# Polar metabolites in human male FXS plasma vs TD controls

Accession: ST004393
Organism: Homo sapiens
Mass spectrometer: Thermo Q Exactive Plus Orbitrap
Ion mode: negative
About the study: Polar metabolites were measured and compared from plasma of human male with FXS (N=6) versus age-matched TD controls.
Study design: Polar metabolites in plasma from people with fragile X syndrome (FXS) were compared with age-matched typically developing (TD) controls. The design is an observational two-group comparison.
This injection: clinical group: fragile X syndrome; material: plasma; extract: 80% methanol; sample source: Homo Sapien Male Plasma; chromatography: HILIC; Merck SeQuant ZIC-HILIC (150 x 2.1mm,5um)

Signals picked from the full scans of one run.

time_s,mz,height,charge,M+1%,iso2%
494,124.050,3.5e5,-,-,-
494,198.078,3.4e5,-,-,-
494,124.012,3.2e5,-,-,-
494,160.051,3.0e5,-,-,-
494,184.062,3.0e5,-,-,-
494,144.056,2.9e5,-,-,-
494,173.082,2.9e5,-,-,-
494,119.024,2.9e5,-,-,-
494,149.046,2.8e5,-,-,-
494,158.046,2.6e5,-,-,-
494,164.046,2.5e5,-,-,-
494,135.055,2.5e5,-,-,-
494,110.035,2.4e5,-,-,-
494,213.089,2.4e5,-,-,-
494,99.044,2.3e5,-,-,-
494,146.035,2.3e5,-,-,-
494,146.071,2.2e5,-,-,-
494,210.078,2.2e5,-,-,-
494,133.059,2.1e5,-,-,-
494,150.030,2.1e5,-,-,-
494,177.077,2.0e5,-,-,-
494,191.056,1.9e5,-,-,-
494,226.039,1.9e5,-,-,-
494,185.082,1.8e5,-,-,-
494,152.046,1.8e5,-,-,-
494,138.066,1.7e5,-,-,-
494,193.072,1.7e5,-,-,-
494,201.078,1.6e5,-,-,-
494,160.061,1.6e5,-,-,-
494,214.073,1.5e5,-,-,-
494,211.073,1.4e5,-,-,-
494,203.093,1.3e5,-,-,-
494,124.016,1.3e5,-,-,-
494,158.035,1.2e5,-,-,-
494,185.046,1.1e5,-,-,-
494,139.050,1.1e5,-,-,-
494,176.056,1.1e5,-,-,-
494,249.022,1.1e5,-,-,-
494,218.067,1.0e5,-,-,-
494,203.056,1.0e5,-,-,-
494,222.078,9.5e4,-,-,-
494,253.084,9.1e4,-,-,-
494,100.984,7.2e4,-,-,-
494,180.066,6.9e4,-,-,-
494,259.095,6.7e4,-,-,-
494,273.008,6.6e4,-,-,-
495,145.068,4.4e5,-,-,-
495,397.005,2.5e5,-,-,-
495,144.029,1.7e5,-,-,-
495,259.057,1.5e5,-,-,-
495,126.055,1.2e5,-,-,-
495,278.043,6.7e4,-,-,-
495,487.179,6.6e5,1,22,-
495,362.064,1.1e5,-,-,-
497,375.950,6.9e5,1,20,15
497,190.035,3.9e5,-,-,-
497,328.047,3.8e5,-,-,-
497,173.957,2.9e5,-,-,-
497,305.012,1.2e5,-,-,-
497,155.946,1.1e5,-,-,-
497,123.901,9.9e4,-,-,-
497,329.125,8.7e4,-,-,-
497,299.098,7.6e4,-,-,-
497,357.940,7.3e4,-,-,-
497,89.036,7.0e4,-,-,-
497,405.100,6.7e4,-,-,-
498,175.072,4.7e5,-,-,-
498,170.996,4.6e5,-,-,-
498,158.009,4.4e5,-,-,-
498,114.018,4.1e5,-,-,-
498,237.049,3.4e5,1,7,-
498,146.045,2.6e5,-,-,-
498,200.056,2.3e5,-,-,-
498,453.928,2.3e5,-,-,-
498,108.044,2.1e5,-,-,-
498,377.086,1.7e5,1,11,-
498,236.077,1.5e5,-,-,-
498,173.056,1.1e5,-,-,-
498,136.039,9.2e4,-,-,-
498,146.024,9.0e4,-,-,-
498,456.984,7.5e4,-,-,-
498,299.969,7.2e4,-,-,-
498,166.050,7.2e4,-,-,-
498,243.018,3.6e5,-,-,-
498,266.089,2.5e5,1,8,-
498,257.078,1.3e5,-,-,-
498,473.163,7.0e4,-,-,-
499,557.184,8.6e5,1,24,-
499,171.077,6.3e5,-,-,-
499,467.010,4.1e5,1,23,-
499,216.064,3.2e5,-,-,-
499,194.905,3.0e5,-,-,-
499,139.006,2.5e5,-,-,-
499,197.056,2.2e5,-,-,-
499,212.056,2.1e5,-,-,-
499,193.035,1.8e5,-,-,-
499,267.072,1.5e5,-,-,-
499,272.078,1.3e5,-,-,-
499,377.002,1.3e5,-,-,-
499,371.022,1.2e5,-,-,-
